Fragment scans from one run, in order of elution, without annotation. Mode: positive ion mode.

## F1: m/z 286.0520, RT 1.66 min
240.0831 100
240.0730 100
222.0618 40
222.0763 21
223.0833 12
269.1826 11
213.0835 10
241.0877 10
170.0899 9
100.1106 8
223.0696 8
196.0529 8
102.0382 7
193.0637 7
130.0351 7
181.1043 7
184.0676 6
186.0660 5
241.0742 5
241.2371 5
127.0952 5
269.1444 5

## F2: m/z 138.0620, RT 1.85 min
94.0675 100
95.0713 43
94.0619 27
136.0751 26
93.0669 22
96.0802 20
123.0697 19
108.0792 18
77.0410 17
95.0771 17
108.0850 14
96.9648 13
79.0545 12
93.0750 10
55.9324 9
80.0472 8
110.0983 8
124.0787 7
121.1001 7
67.0558 7
104.0478 6
96.0700 5

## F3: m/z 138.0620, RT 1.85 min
94.0649 100
95.0735 84
96.0835 36
108.0838 33
67.0571 18
95.0649 18
91.0531 17
120.0789 16
110.0945 15
78.0382 14
123.0695 14
94.0737 13
55.9339 13
93.0749 12
122.0688 12
79.0605 10
109.0698 10
109.0884 10
103.0475 9
108.0763 9
80.0465 9
94.0350 9

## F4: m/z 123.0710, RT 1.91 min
80.0615 100
107.0694 91
108.0716 59
79.0566 59
108.0854 48
121.0807 31
77.0412 28
78.0449 27
121.0872 26
82.0729 25
80.0476 23
78.0385 15
81.0601 12
66.0460 11
106.0671 8
105.0704 6
109.0494 6
68.0493 6
81.0686 6

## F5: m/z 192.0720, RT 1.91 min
131.0727 100
131.0793 51
146.0962 46
122.0965 38
174.0955 23
174.0883 17
175.0845 14
164.1111 13
120.0829 12
121.0952 11
174.1040 11
130.0615 10
175.0959 9
132.0750 9
130.0701 8
132.0895 8
91.0559 7
94.0691 6
147.1044 6
77.0371 6
174.0735 6
175.0349 5

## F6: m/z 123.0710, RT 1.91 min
107.0676 100
80.0578 97
107.0744 86
121.0846 58
79.0539 44
106.0662 43
78.0413 29
82.0087 26
77.0392 26
79.0621 25
82.0776 24
108.0776 23
78.0483 21
107.0812 21
80.0473 17
94.0831 15
95.0658 14
81.0593 13
82.0639 13
92.0482 13
81.0539 12
81.0725 11

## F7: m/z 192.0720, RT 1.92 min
131.0723 100
146.0969 48
174.0988 32
121.0880 26
122.0982 25
174.0881 23
130.0644 21
105.0723 20
149.0216 14
148.1168 13
175.0994 12
130.0766 8
143.0820 8
93.0630 6
174.1279 6
147.0970 5
120.0781 5
149.1196 5
79.0520 5
100.0682 4
136.0623 4
108.0774 4

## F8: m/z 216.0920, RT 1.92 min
74.0253 100
88.0402 97
83.0844 52
116.0344 48
139.0759 22
70.0273 18
55.0560 18
175.0102 16
152.0795 12
116.0455 8
180.0532 8
84.0945 6
89.0444 6
120.0791 5
72.0829 5
70.0346 5
131.0642 4
140.0733 4
56.0601 4
140.0027 4
145.0417 4
124.0308 4

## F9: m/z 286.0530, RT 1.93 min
240.0762 100
240.0904 43
112.0766 41
222.0647 31
213.0636 18
222.0729 16
140.0705 16
163.1279 10
124.0765 9
160.9969 9
128.0702 8
110.0115 6
250.9860 5
187.0823 5
223.0619 5
130.0505 5
252.1477 5
118.0745 5
81.0005 4
222.0515 4
93.0472 4
109.0651 4

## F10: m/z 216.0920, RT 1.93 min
88.0422 100
74.0229 61
83.0865 56
74.0292 24
134.0455 20
72.0851 19
88.0351 17
70.0273 17
116.0334 13
188.1058 12
55.0557 12
147.9942 12
134.0565 10
175.0170 8
92.9513 7
171.0553 6
139.0767 6
81.0762 5
201.0688 5
97.0718 5
83.0473 4
139.0873 4

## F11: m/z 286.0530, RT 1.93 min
240.0793 100
112.0746 34
222.0745 29
70.0671 24
112.0806 17
213.0690 11
140.0814 11
110.0666 9
130.9821 9
241.0822 8
210.8730 8
125.0740 6
151.0455 6
269.1716 6
154.1329 6
71.0516 5
112.9930 5
120.0805 5
121.0651 5
126.0464 5
186.0719 5
216.0118 4

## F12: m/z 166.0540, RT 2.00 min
84.9605 100
138.0556 21
93.0728 20
103.0535 18
120.0774 17
94.0718 16
77.0416 15
120.0856 12
94.0651 12
80.0460 11
91.0515 9
149.1240 8
148.1105 7
148.1273 7
91.0624 6
123.0659 5
95.0595 5
122.0194 5
140.0391 5
77.0369 5
92.0532 5
106.0651 5

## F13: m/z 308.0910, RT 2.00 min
263.1027 100
180.0718 57
180.0626 49
291.0922 12
169.0570 11
147.0538 9
204.1111 9
267.8518 8
162.0586 8
290.0654 7
124.0388 7
152.0338 7
181.0784 7
179.1360 7
133.0400 6
291.1042 6
264.1054 6
146.0785 5
123.0522 5
248.1087 5
181.1372 5
112.0380 5

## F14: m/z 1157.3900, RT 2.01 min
896.5055 100
742.7715 62
757.8259 52
581.2421 44
892.2400 44
542.1686 42
860.6528 42
926.6929 40
1060.7588 40
786.0380 37

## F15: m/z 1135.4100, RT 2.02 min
325.1123 100
487.1678 48
649.2230 20
325.1314 15
326.1177 12
163.0586 11
811.2801 10
488.1719 9
958.1544 9
919.0766 6
973.3319 6
487.1951 6
308.1167 4
488.1884 4
245.0631 3
991.5987 3
1113.5575 3
936.1101 3
163.0666 3
419.8277 3
326.0109 3
1029.6274 3

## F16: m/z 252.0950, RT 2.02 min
149.0262 100
193.0454 17
96.0853 15
132.0918 14
122.0959 13
110.0693 13
146.0657 13
135.0775 12
150.0953 12
162.0923 11
170.0391 9
240.1384 9
130.0287 8
193.0962 8
194.1256 8
117.0622 8
167.1216 8
106.0647 7
232.8934 7
121.0298 7
152.0992 7
156.0814 7

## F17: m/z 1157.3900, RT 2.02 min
1157.3933 100
1023.1123 6
1023.6091 6
942.3397 5
893.2319 5
878.1733 5
880.5717 5
897.1187 5
941.4524 5
941.1806 4
969.7736 4
1111.8202 4
786.6672 4
883.8012 4
333.0831 4
1099.6545 4

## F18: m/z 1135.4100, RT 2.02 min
325.1097 100
487.1772 57
869.5855 19
649.2206 17
325.1282 14
650.2201 12
326.1125 11
828.6098 7
488.1894 7
1055.1978 7
326.1322 6
127.0378 6
811.3130 6
163.0494 6
267.0819 5
811.2454 5
811.2724 5
293.0712 5
376.1581 5
163.0579 5
177.0272 5
307.1048 5

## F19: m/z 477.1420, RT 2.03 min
183.0649 100
183.0737 35
123.0416 17
345.1119 15
386.0150 13
345.1241 12
123.0505 9
140.0487 9
216.0913 9
376.4351 9
198.0927 7
271.0315 7
395.1558 7
397.1676 7
70.0654 6
406.1920 6
242.1294 6
249.0616 6
383.1737 6
86.1004 6
245.0652 6
259.1055 6

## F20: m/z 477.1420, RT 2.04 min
183.0657 100
345.1267 12
158.0361 10
417.8535 10
169.0899 8
148.0730 8
345.1107 8
184.0675 7
306.1326 5
108.0568 5
118.0871 5
346.1174 5
411.1631 4
306.1492 4
201.0074 4
277.0982 4
159.0709 4
197.1367 4
269.9646 4
366.4483 4
413.0452 4
418.1687 4

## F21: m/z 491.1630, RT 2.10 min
183.0642 100
84.0516 37
147.0764 27
259.1044 27
457.2109 24
345.1154 22
130.0470 19
123.0486 18
201.0615 15
241.0333 15
262.0732 13
123.0424 12
148.0871 10
340.1728 9
114.0979 8
169.0425 8
209.9971 8
243.1230 8
260.1018 8
241.0797 7
161.0719 7
359.0988 7

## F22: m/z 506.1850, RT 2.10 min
199.0447 100
200.0473 14
344.0757 11
288.0911 10
206.1054 9
388.0896 9
172.1348 8
347.1457 7
490.0802 7
265.1045 7
307.1556 7
444.0269 7
463.0874 7
119.0455 7
260.1105 7
389.2120 7
264.0587 6
294.0837 6
216.0303 6
254.0683 6
278.1857 6
348.0043 6

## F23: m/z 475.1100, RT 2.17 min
146.0601 100
154.1071 22
389.2505 16
260.0896 16
302.0698 14
322.0997 12
87.0507 12
334.1112 9
362.2014 9
330.0465 8
354.2323 8
147.0641 8
345.1704 8
175.1241 7
184.1206 7
260.1101 7
315.1061 7
323.9491 7
421.0863 7
201.0449 7
327.1667 7
201.1230 6

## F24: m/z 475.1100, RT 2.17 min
146.0590 100
146.0698 19
141.0228 14
147.0626 11
260.0963 10
200.0760 10
168.0337 9
200.0627 9
183.0724 8
143.1288 6
275.0365 5
114.1030 5
144.0693 4
156.0737 4
216.1239 4
147.0520 4
181.0660 4
201.0950 4
458.3029 4
301.0646 4
130.0496 3
208.0924 3

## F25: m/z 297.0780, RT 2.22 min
147.0077 100
147.0138 26
165.0148 17
204.1105 14
165.0259 14
87.0293 11
216.1264 11
166.0272 10
193.1334 8
127.9481 8
119.0921 7
152.0732 7
114.9525 6
202.0843 6
101.0215 6
281.1542 6
138.0777 5
250.1945 5
209.1089 5
233.0938 5
183.1034 5
212.1220 5

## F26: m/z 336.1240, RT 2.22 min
163.0409 100
292.1691 14
273.1397 14
291.1219 13
161.0769 12
109.0692 12
190.0452 12
272.1290 12
102.0584 11
232.0738 10
84.0475 10
164.0492 10
222.1973 10
136.0435 9
280.1720 9
231.0634 9
207.9954 9
319.1554 9
220.1679 8
221.0618 8
302.1530 8
110.0667 8

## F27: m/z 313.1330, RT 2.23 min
70.0653 100
112.0854 50
155.0911 40
115.0637 15
140.0645 14
181.0665 14
95.0608 14
194.0658 13
202.1608 13
127.0426 13
233.0517 12
113.0937 11
179.0674 11
79.9392 10
195.1162 10
155.0997 9
89.0211 9
143.0476 9
124.0845 8
150.0355 8
165.1025 8
271.1201 8

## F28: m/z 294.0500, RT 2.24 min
186.0548 100
186.0632 45
174.0559 33
130.0306 22
130.0558 11
148.0438 8
110.0397 7
204.0219 7
232.0661 7
83.0876 7
189.0291 7
163.0394 7
149.0215 6
166.0975 6
84.0469 6
166.0863 6
266.1266 6
174.0466 6
120.0824 5
131.0579 5
196.1375 5
248.1053 5

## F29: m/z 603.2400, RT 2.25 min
603.2465 100
200.0756 38
368.1164 25
517.3990 25
226.0878 22
362.1250 19
365.7135 17
292.0996 16
421.2072 14
183.0620 14
201.0728 13
323.0678 13
264.0715 13
474.7727 13
145.0995 12
156.0570 11
381.1469 10
541.1524 10
328.1191 9
200.0899 9
152.0617 9
341.1410 9

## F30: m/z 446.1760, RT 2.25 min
225.0758 100
225.0941 22
229.1138 13
384.1216 12
183.1147 9
238.0401 8
216.0932 7
183.0674 7
102.0525 7
412.2099 6
284.1391 6
113.0911 6
251.0956 6
299.1811 5
220.0685 5
272.1597 5
301.0152 5
114.0120 5
197.1312 5
218.1179 5
349.1541 5
374.6641 5

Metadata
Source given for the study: cover crops
Preparation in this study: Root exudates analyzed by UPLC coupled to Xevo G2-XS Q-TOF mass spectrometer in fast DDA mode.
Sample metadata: material: root exudate
Title: CoverCrop RootExudates LCMS/MS DDA
Tags: cover crops
